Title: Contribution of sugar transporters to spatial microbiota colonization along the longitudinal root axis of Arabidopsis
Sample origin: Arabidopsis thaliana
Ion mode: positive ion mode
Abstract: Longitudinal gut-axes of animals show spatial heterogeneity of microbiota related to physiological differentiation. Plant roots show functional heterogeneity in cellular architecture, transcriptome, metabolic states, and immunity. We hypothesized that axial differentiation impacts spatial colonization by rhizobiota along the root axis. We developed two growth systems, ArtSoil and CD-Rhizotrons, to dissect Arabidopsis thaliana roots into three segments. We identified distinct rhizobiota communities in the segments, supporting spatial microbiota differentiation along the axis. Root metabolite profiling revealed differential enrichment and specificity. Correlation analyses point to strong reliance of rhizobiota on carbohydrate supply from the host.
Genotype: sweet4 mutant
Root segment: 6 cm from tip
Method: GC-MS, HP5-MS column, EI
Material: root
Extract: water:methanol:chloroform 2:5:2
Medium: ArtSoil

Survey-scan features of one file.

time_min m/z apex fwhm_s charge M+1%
9.52 109.1 7.4e4 1 - -
9.52 83.1 3.4e4 1 - -
9.52 87.1 3.0e4 1 1 10
9.52 201.2 2.8e4 1 1 14
9.52 113.1 2.5e4 1 - -
9.52 114.1 2.4e4 1 - -
9.52 84.1 2.2e4 1 - -
9.60 193.0 3.4e4 1 1 17
9.60 149.1 3.1e4 2 1 13
9.60 119.0 2.1e4 2 1 12
9.60 218.1 3.8e5 1 1 21
9.60 73.1 2.1e5 2 1 10
9.60 100.1 6.9e4 1 - -
9.60 188.1 6.0e4 1 - -
9.60 116.0 2.4e4 1 - -
9.60 133.0 2.1e4 1 - -
9.60 216.1 2.0e4 1 - -
9.61 204.1 6.4e5 1 1 20
9.61 278.1 4.4e4 1 1 28
9.61 306.1 3.0e4 1 1 29
9.61 189.0 2.3e4 1 - -
9.65 156.1 5.4e4 2 1 15
9.72 141.1 1.9e4 1 1 12
9.83 201.1 2.4e4 1 1 21
9.90 218.1 1.6e5 1 - -
9.90 219.1 1.6e5 1 1 22
9.90 73.1 1.3e5 2 1 10
9.90 117.1 8.4e4 2 1 11
9.90 292.1 3.8e4 1 - -
9.90 101.1 3.7e4 1 - -
9.90 100.0 1.8e4 2 - -
9.90 291.1 6.4e4 1 - -
9.90 128.1 2.1e4 2 - -
9.91 71.1 7.2e4 2 1 12
9.91 85.1 5.5e4 1 1 12
9.99 221.1 3.6e4 2 1 24
10.04 201.1 2.8e4 2 1 19
10.22 73.1 3.3e4 3 1 13
10.22 160.1 2.9e4 2 1 13
10.64 350.1 2.4e4 2 1 33
10.78 73.1 4.1e4 2 1 11
10.78 155.1 4.0e4 1 1 14
10.93 147.1 5.3e5 2 1 16
10.93 73.1 4.7e5 2 1 9
10.93 233.1 2.5e5 2 1 21
10.93 245.0 1.3e5 2 1 21
10.93 189.1 1.0e5 2 - -
10.93 190.1 8.4e4 2 - -
10.93 133.0 7.0e4 2 1 18
10.93 191.1 6.5e4 2 1 23
10.93 175.0 5.7e4 2 1 18
10.93 307.1 4.5e4 2 1 33
10.93 265.1 4.2e4 2 1 24
10.93 101.0 4.0e4 2 1 13
10.93 217.1 3.6e4 2 1 22
10.93 263.1 3.1e4 2 1 26
10.93 117.0 3.0e4 2 1 13
10.93 171.0 2.8e4 2 1 15
10.93 131.0 2.6e4 2 - -
10.93 306.1 2.2e4 2 - -
10.93 221.1 1.8e4 2 1 24
10.93 319.1 1.8e4 2 1 27
10.93 335.1 5.6e4 2 1 30
11.02 174.1 1.8e4 2 1 22
11.03 73.1 5.3e4 2 1 11
11.03 117.1 3.7e4 2 1 14
11.03 116.1 2.2e4 2 - -
11.11 83.1 8.5e4 2 1 8
11.11 97.1 7.6e4 2 1 8
11.11 69.1 3.7e4 2 - -
11.11 111.1 1.9e4 2 1 12
11.11 159.1 1.5e5 2 1 15
11.11 73.1 9.0e4 2 1 12
11.11 155.1 8.0e4 2 1 13
11.11 75.0 6.0e4 2 1 8
11.11 216.1 5.7e4 2 1 23
11.11 245.1 5.0e4 2 1 23
11.11 215.1 4.8e4 2 - -
11.11 143.0 4.8e4 2 1 14
11.11 117.0 3.1e4 2 1 11
11.11 139.1 3.0e4 2 1 14
11.11 125.1 2.1e4 2 - -
11.11 213.1 2.1e4 2 - -
11.11 231.1 2.1e4 2 1 20
11.15 174.1 2.1e4 2 - -
11.23 217.1 3.0e4 1 - -
11.25 232.1 4.4e5 2 1 20
11.25 218.1 8.1e4 2 1 19
11.25 100.0 6.1e4 2 1 13
11.25 188.1 3.4e4 2 - -
11.25 202.0 3.3e4 2 1 24
11.25 117.0 1.9e4 2 1 16
11.25 73.1 2.0e5 3 1 10
11.27 156.1 7.2e5 2 1 14
11.27 148.0 2.5e4 4 - -
11.27 258.1 8.2e4 2 1 22
11.27 230.1 5.9e4 2 1 22
11.28 84.1 3.8e4 2 1 11
11.33 73.1 7.8e4 2 1 11
11.33 86.0 2.1e4 2 - -
